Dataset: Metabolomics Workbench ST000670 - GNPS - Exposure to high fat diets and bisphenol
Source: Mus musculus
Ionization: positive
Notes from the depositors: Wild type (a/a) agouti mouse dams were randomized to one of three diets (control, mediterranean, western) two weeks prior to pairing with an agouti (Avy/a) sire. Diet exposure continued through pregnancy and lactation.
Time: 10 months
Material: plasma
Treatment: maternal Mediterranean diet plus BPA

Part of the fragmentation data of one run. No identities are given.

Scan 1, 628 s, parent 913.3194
ProductMz = 913.320,609.867,601.517,608.861,610.873,603.532,611.879,612.885,613.890,607.855,627.529,883.773,577.517,599.502,575.505,265.253,339.289,910.395
INTENSITY = 1000,256,238,217,207,149,136,82,34,18,15,14,11,10,9,8,7,7

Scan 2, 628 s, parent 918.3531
ProductMz = 613.891,918.349,612.886,614.898,615.896,615.513,915.409,611.926,611.883,615.703,913.323,609.868,610.874,608.861,615.346,615.315
INTENSITY = 1000,894,368,363,85,78,44,35,31,30,25,23,22,20,19,15

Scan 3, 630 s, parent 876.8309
ProductMz = 577.512,603.526,576.507,602.522,579.525,578.521,369.352,575.502,859.763,601.518,605.541,604.536,161.132,841.751,243.211
INTENSITY = 1000,869,730,704,663,643,623,223,206,159,110,89,38,32,31

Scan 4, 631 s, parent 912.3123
ProductMz = 905.754,912.315,608.860,609.866,607.853,610.872,611.878,612.886,591.533,623.501,625.517,894.857,613.889,603.530,630.618,613.517
INTENSITY = 1000,623,120,109,100,65,49,30,24,23,17,14,13,11,11,10

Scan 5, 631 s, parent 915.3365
ProductMz = 915.332,611.880,610.873,612.885,613.891,912.312,609.866,608.857,905.756,607.855,912.800,614.892
INTENSITY = 1000,328,318,196,71,49,44,20,17,15,14,9

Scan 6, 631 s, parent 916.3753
ProductMz = 611.879,612.886,613.892,610.872,614.894,609.864,913.397
INTENSITY = 1000,860,315,171,34,14,14

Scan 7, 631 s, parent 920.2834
ProductMz = 615.899,614.896,611.879,612.885,613.891,916.338,610.874,616.902
INTENSITY = 1000,887,710,657,500,355,62,38

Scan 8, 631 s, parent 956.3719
ProductMz = 615.899,920.357,614.894,613.889,920.281,956.360,616.901,612.889,673.519,953.706,626.518,625.509
INTENSITY = 1000,998,774,277,149,103,54,50,40,35,33,30

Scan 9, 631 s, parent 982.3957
ProductMz = 970.875,956.771,982.390,955.768,970.784,88.113,971.745,965.723,970.705
INTENSITY = 1000,389,96,62,26,22,17,11,10

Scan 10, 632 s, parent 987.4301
ProductMz = 987.423,982.789,984.799,984.891,88.113,970.876,985.410,981.789,967.779,981.766,956.767,905.764,982.379,981.688,982.904,984.713,905.734,984.296
INTENSITY = 1000,458,346,289,183,84,70,55,24,23,22,18,14,12,12,12,10,10

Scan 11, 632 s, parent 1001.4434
ProductMz = 653.549,1001.439,679.567,987.417,654.550,983.807,625.516,102.129,984.812,651.536,655.565,727.564,313.267,680.572,701.540,984.872,367.323,702.538
INTENSITY = 1000,832,403,402,264,248,210,190,187,181,180,137,121,120,93,81,74,54

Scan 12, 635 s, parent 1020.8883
ProductMz = 1020.893,381.351,702.618,88.113,297.255,257.225,311.274,255.210,383.369,685.596,161.133,369.353,960.742,283.239,271.244,147.116,1003.761,201.162
INTENSITY = 1000,675,173,114,27,24,24,22,18,15,15,12,12,12,11,11,11,10

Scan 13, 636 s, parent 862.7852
ProductMz = 718.646,862.777,589.518,563.504,369.351,577.518,575.496,565.515,603.539,396.373,718.521,718.577,761.601,397.372,561.494,845.737,395.378
INTENSITY = 1000,555,134,119,115,103,72,71,36,32,28,21,18,16,14,13,11

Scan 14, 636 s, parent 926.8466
ProductMz = 603.534,627.533,909.788,577.518,653.549,605.549,339.289,625.517,629.546,601.517,289.252,891.776,315.268,888.797,923.843,575.502,271.241,287.236
INTENSITY = 1000,805,487,464,409,272,119,94,72,59,57,53,51,49,41,36,35,31

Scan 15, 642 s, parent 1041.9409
ProductMz = 1041.934,960.805,369.351,960.891,673.591,960.733,946.876,961.807,671.574,943.789,147.118,737.706,961.861,753.642,243.207,161.131,189.162,961.680
INTENSITY = 1000,450,431,224,80,36,33,32,18,16,11,10,10,10,8,7,6,6

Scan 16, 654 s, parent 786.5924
ProductMz = 786.600,697.588,184.073,656.172,369.362,329.248,784.088
INTENSITY = 1000,371,218,8,8,8,5

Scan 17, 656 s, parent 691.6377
ProductMz = 370.355,383.367,369.352,680.634,161.132,243.212,147.116,175.147,135.117,257.226,203.180,189.164,215.180,381.349,273.260,149.132,247.244,301.288
INTENSITY = 1000,873,753,152,49,37,36,32,29,26,25,22,22,21,21,20,19,18

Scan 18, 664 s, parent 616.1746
ProductMz = 616.174,371.359,557.161,163.143,176.153,148.120,161.135,162.137,498.149,102.130,147.116,259.232,149.129,261.247,244.216,217.187,202.165,218.196
INTENSITY = 1000,659,117,21,19,19,18,17,17,15,14,12,12,11,11,10,10,10

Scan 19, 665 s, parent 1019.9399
ProductMz = 1019.952,369.352,565.554,589.555,862.819,737.696,575.503,561.523,651.605,563.539,731.667,845.796,603.529,649.595,161.133,243.211,147.117,233.227
INTENSITY = 1000,463,194,106,104,37,35,21,17,16,15,12,11,10,9,9,8,6

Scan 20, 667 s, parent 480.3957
ProductMz = 88.113,480.393,89.116,369.350,90.119,351.237,368.258,102.129,295.208,368.418,463.367,463.391,88.080
INTENSITY = 1000,721,346,48,44,39,34,18,13,13,13,13,10

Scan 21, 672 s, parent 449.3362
ProductMz = 383.366,59.062,449.337,149.022,393.293,150.027,151.027,383.330,393.104,393.261,287.900,169.044,167.032,102.127,393.204,280.172,263.900,88.115
INTENSITY = 1000,854,555,501,453,366,233,188,66,66,57,43,36,34,33,28,27,16

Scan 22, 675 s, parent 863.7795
ProductMz = 863.782,565.555,838.774,810.598,551.503,593.589,537.522,821.792,838.635,579.533,773.547,369.354,523.470,184.074,838.598,579.573,565.944
INTENSITY = 1000,641,519,133,76,56,51,46,38,17,12,11,9,9,9,7,7

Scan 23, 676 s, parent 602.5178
ProductMz = 602.515,88.113,483.375,427.301,212.119,290.947,585.431,133.083,88.074,483.394,585.410,567.455,567.533,560.163,385.319,365.139,537.281,357.083
INTENSITY = 1000,529,54,48,34,19,13,13,12,12,11,10,10,10,9,8,8,6

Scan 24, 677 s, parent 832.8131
ProductMz = 832.810,559.545,535.544,561.563,773.507,649.512,602.518,533.527,184.073,815.777,815.862,587.574,263.237,257.247,563.578,602.337,627.530,602.451
INTENSITY = 1000,548,527,61,54,50,45,31,24,17,16,16,11,10,9,8,7,7

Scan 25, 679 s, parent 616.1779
ProductMz = 616.176,529.461,557.164,498.147,529.374,235.171,487.460,487.444,219.176,614.212,599.440
INTENSITY = 1000,146,125,16,14,14,10,10,9,8,7

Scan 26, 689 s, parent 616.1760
ProductMz = 616.175,413.265,557.164,449.334,301.140,449.290,599.433,449.372,614.189,413.236,414.088,498.168,497.158,175.132
INTENSITY = 1000,249,153,34,21,21,13,12,10,8,7,6,6,5

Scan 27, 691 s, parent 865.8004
ProductMz = 865.795,860.842,563.576,561.558,587.576,559.544,589.591,834.823,834.600,860.591,810.597
INTENSITY = 1000,198,106,75,73,19,18,18,14,10,7

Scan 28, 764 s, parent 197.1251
ProductMz = 155.082,173.985,150.970,113.035,155.974,141.090,155.116,132.958,114.952,70.958,149.968,93.067,188.001,72.936,154.978,127.089,127.074,55.936
INTENSITY = 1000,859,603,562,401,337,329,261,142,111,69,55,52,48,47,43,43,42

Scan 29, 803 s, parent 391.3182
ProductMz = 149.024,167.034,279.159,71.087,113.133,57.072,121.028,261.148
INTENSITY = 1000,114,55,25,19,17,13,11

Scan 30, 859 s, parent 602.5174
ProductMz = 602.515,88.113,212.117,427.305,483.365,413.290,441.320,455.329,417.259,384.317,585.461,543.231,520.262,469.347,212.145,385.327,133.087,88.077
INTENSITY = 1000,486,280,90,84,68,60,50,34,33,32,23,23,22,15,13,12,11

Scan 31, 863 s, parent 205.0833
ProductMz = 181.979,163.974,158.963,145.967,169.965,118.086,163.070,205.085,187.977,181.037,140.951,164.975,121.020,188.977,78.952,127.955,139.027,63.931
INTENSITY = 1000,705,294,243,235,230,216,212,145,142,126,122,116,116,113,96,87,85

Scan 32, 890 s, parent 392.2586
ProductMz = 149.023,150.026,167.033,168.037,280.162,71.087,279.159,57.072,113.132,121.028,262.152
INTENSITY = 1000,489,133,68,60,34,31,22,19,16,11

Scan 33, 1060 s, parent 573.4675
ProductMz = 573.465,59.062,471.191,415.275,531.123,356.292,556.415,58.889,88.112
INTENSITY = 1000,373,22,13,13,10,9,6,5

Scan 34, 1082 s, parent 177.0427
ProductMz = 98.974,116.984,134.996,71.953,119.082,149.022,131.085,116.993,135.068,118.101,56.971,168.052,153.005,56.965,145.085
INTENSITY = 1000,440,401,325,302,187,176,166,143,133,87,80,76,52,37

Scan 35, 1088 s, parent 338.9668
ProductMz = 292.986,195.017,237.028,338.966,274.974,177.006,158.996,296.979,279.040,195.053,208.966,251.000,190.952,237.064,177.045,256.168,322.192,315.992
INTENSITY = 1000,410,365,357,293,210,206,181,164,149,129,122,121,116,103,102,99,98
